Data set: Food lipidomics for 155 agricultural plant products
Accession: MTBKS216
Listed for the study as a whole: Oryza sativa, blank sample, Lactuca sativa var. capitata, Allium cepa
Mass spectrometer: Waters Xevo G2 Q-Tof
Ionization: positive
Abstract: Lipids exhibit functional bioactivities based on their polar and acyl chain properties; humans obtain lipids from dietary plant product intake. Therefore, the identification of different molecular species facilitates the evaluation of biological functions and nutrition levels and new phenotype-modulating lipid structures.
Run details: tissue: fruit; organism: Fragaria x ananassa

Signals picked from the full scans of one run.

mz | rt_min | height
848.658 | 5.77 | 4.5e2
128.103 | 5.77 | 4.4e2
756.560 | 5.78 | 8.2e2
786.585 | 5.78 | 6.2e2
706.604 | 5.78 | 5.4e2
836.625 | 5.78 | 3.1e2
870.709 | 5.78 | 2.9e2
142.120 | 5.78 | 2.3e2
647.558 | 5.78 | 2.2e2
924.713 | 5.78 | 8.1e2
746.609 | 5.78 | 4.6e2
817.649 | 5.78 | 2.8e2
887.574 | 5.79 | 5.2e2
129.104 | 5.79 | 3.4e2
849.636 | 5.79 | 3.2e2
111.093 | 5.79 | 3.1e2
812.638 | 5.79 | 2.7e2
788.614 | 5.79 | 7.2e2
1005.773 | 5.79 | 5.0e2
909.753 | 5.79 | 3.0e2
844.709 | 5.80 | 5.1e2
1000.750 | 5.80 | 4.6e2
706.624 | 5.80 | 3.9e2
844.669 | 5.80 | 6.3e2
836.602 | 5.80 | 6.3e2
756.585 | 5.80 | 2.8e2
691.503 | 5.80 | 2.6e2
786.599 | 5.80 | 6.8e2
392.280 | 5.80 | 4.5e2
171.135 | 5.80 | 4.2e2
183.149 | 5.80 | 4.0e2
837.622 | 5.80 | 3.6e2
715.502 | 5.80 | 3.0e2
949.776 | 5.80 | 2.3e2
338.346 | 5.80 | 2.2e2
847.636 | 5.81 | 5.4e2
171.150 | 5.81 | 4.3e2
338.337 | 5.81 | 3.3e2
923.739 | 5.81 | 3.0e2
653.559 | 5.81 | 2.2e2
450.358 | 5.81 | 2.2e2
778.534 | 5.81 | 4.8e2
1000.772 | 5.82 | 3.2e2
167.029 | 5.82 | 2.9e2
614.569 | 5.82 | 2.8e2
449.341 | 5.82 | 8.0e2
783.569 | 5.82 | 7.7e2
884.741 | 5.82 | 7.2e2
781.566 | 5.82 | 4.3e2
207.157 | 5.82 | 4.1e2
1001.747 | 5.82 | 3.2e2
904.720 | 5.82 | 3.2e2
874.725 | 5.82 | 2.7e2
896.668 | 5.83 | 7.1e2
1054.768 | 5.83 | 6.9e2
802.634 | 5.83 | 4.4e2
1057.740 | 5.83 | 4.1e2
732.596 | 5.83 | 4.0e2
887.684 | 5.83 | 3.7e2
928.770 | 5.83 | 3.1e2
139.119 | 5.83 | 3.9e2
870.684 | 5.83 | 3.8e2
378.331 | 5.83 | 3.6e2
745.597 | 5.83 | 3.2e2
848.667 | 5.83 | 2.4e2
448.838 | 5.84 | 5.7e2
926.725 | 5.84 | 4.0e2
930.778 | 5.84 | 2.7e2
378.323 | 5.84 | 2.6e2
760.588 | 5.84 | 9.2e2
761.587 | 5.84 | 8.1e2
1026.769 | 5.84 | 7.9e2
149.022 | 5.84 | 6.6e2
714.512 | 5.84 | 5.3e2
886.761 | 5.84 | 5.0e2
802.646 | 5.84 | 4.6e2
716.538 | 5.84 | 3.9e2
690.493 | 5.84 | 3.9e2
837.660 | 5.84 | 2.9e2
836.630 | 5.84 | 1.0e3
873.732 | 5.84 | 7.9e2
401.277 | 5.84 | 3.9e2
654.640 | 5.84 | 3.9e2
950.743 | 5.84 | 3.8e2
338.344 | 5.84 | 3.5e2
952.764 | 5.84 | 3.5e2
111.091 | 5.84 | 3.4e2
773.671 | 5.84 | 2.6e2
780.543 | 5.85 | 1.0e3
1053.797 | 5.85 | 9.7e2
923.749 | 5.85 | 5.2e2
787.602 | 5.85 | 5.0e2
784.556 | 5.85 | 5.0e2
655.653 | 5.85 | 4.0e2
965.730 | 5.85 | 2.9e2
804.642 | 5.85 | 2.3e2
800.627 | 5.85 | 2.2e2
901.733 | 5.85 | 4.8e2
887.576 | 5.85 | 3.7e2
960.617 | 5.85 | 3.0e2
301.206 | 5.85 | 2.7e2
759.569 | 5.86 | 8.3e2
716.513 | 5.86 | 6.5e2
813.642 | 5.86 | 4.9e2
171.153 | 5.86 | 4.7e2
772.621 | 5.86 | 4.1e2
691.515 | 5.86 | 3.0e2
851.631 | 5.86 | 2.4e2
882.740 | 5.87 | 6.4e2
918.747 | 5.87 | 4.0e2
712.492 | 5.87 | 3.8e2
183.149 | 5.87 | 3.4e2
886.687 | 5.87 | 2.3e2
758.222 | 5.88 | 9.6e2
684.652 | 5.88 | 9.6e2
870.659 | 5.88 | 9.5e2
401.288 | 5.88 | 8.4e2
873.700 | 5.88 | 7.4e2
692.661 | 5.88 | 3.3e2
852.626 | 5.88 | 2.7e2
114.091 | 5.88 | 2.6e2
692.597 | 5.89 | 6.9e2
878.704 | 5.89 | 4.6e2
874.686 | 5.89 | 3.9e2
833.672 | 5.89 | 3.4e2
640.588 | 5.90 | 8.3e2
875.707 | 5.90 | 3.7e2
938.758 | 5.90 | 2.2e2
949.762 | 5.91 | 6.7e2
760.218 | 5.91 | 5.2e2
129.101 | 5.91 | 3.3e2
724.701 | 5.91 | 2.8e2
279.169 | 5.91 | 2.6e2
855.706 | 5.92 | 1.0e3
871.668 | 5.92 | 5.5e2
724.686 | 5.92 | 5.2e2
872.719 | 5.92 | 5.2e2
766.652 | 5.92 | 4.8e2
936.762 | 5.92 | 3.2e2
922.745 | 5.92 | 3.0e2
697.473 | 5.92 | 2.5e2
780.543 | 5.93 | 8.6e2
910.755 | 5.93 | 8.1e2
725.688 | 5.93 | 6.9e2
836.689 | 5.93 | 6.6e2
151.122 | 5.93 | 4.3e2
183.146 | 5.93 | 3.7e2
841.696 | 5.93 | 3.6e2
279.159 | 5.93 | 3.5e2
870.711 | 5.95 | 9.3e2
759.593 | 5.95 | 9.1e2
714.507 | 5.95 | 8.4e2
869.703 | 5.95 | 7.1e2
868.703 | 5.95 | 6.5e2
690.510 | 5.95 | 4.9e2
789.628 | 5.95 | 3.7e2
837.705 | 5.95 | 2.5e2
812.628 | 5.95 | 2.2e2
884.722 | 5.96 | 7.7e2
714.490 | 5.96 | 4.2e2
783.585 | 5.96 | 3.9e2
1002.753 | 5.96 | 2.4e2
886.735 | 5.97 | 7.3e2
756.622 | 5.97 | 6.7e2
945.573 | 5.97 | 5.7e2
913.727 | 5.97 | 4.3e2
944.744 | 5.97 | 4.3e2
792.668 | 5.97 | 3.5e2
839.692 | 5.97 | 3.1e2
927.768 | 5.97 | 3.0e2
887.725 | 5.97 | 2.4e2
787.621 | 5.97 | 2.4e2
856.909 | 5.97 | 2.3e2
868.686 | 5.98 | 1.0e3
188.955 | 5.98 | 7.2e2
930.740 | 5.98 | 7.0e2
839.672 | 5.98 | 6.5e2
877.637 | 5.98 | 5.8e2
823.666 | 5.98 | 3.5e2
900.774 | 5.98 | 3.3e2
998.809 | 5.98 | 2.7e2
916.721 | 5.98 | 2.2e2
899.749 | 5.99 | 8.1e2
885.742 | 5.99 | 8.1e2
840.639 | 5.99 | 6.5e2
786.593 | 5.99 | 5.6e2
395.369 | 5.99 | 5.6e2
1003.776 | 5.99 | 4.6e2
1052.745 | 5.99 | 3.8e2
822.660 | 5.99 | 3.1e2
972.785 | 5.99 | 2.8e2
1460.960 | 5.99 | 2.4e2
782.572 | 6.00 | 9.9e2
747.599 | 6.00 | 2.8e2
793.680 | 6.00 | 2.4e2
759.572 | 6.02 | 7.6e2
690.502 | 6.02 | 4.8e2
931.735 | 6.02 | 4.4e2
1077.763 | 6.02 | 4.4e2
279.154 | 6.02 | 2.9e2
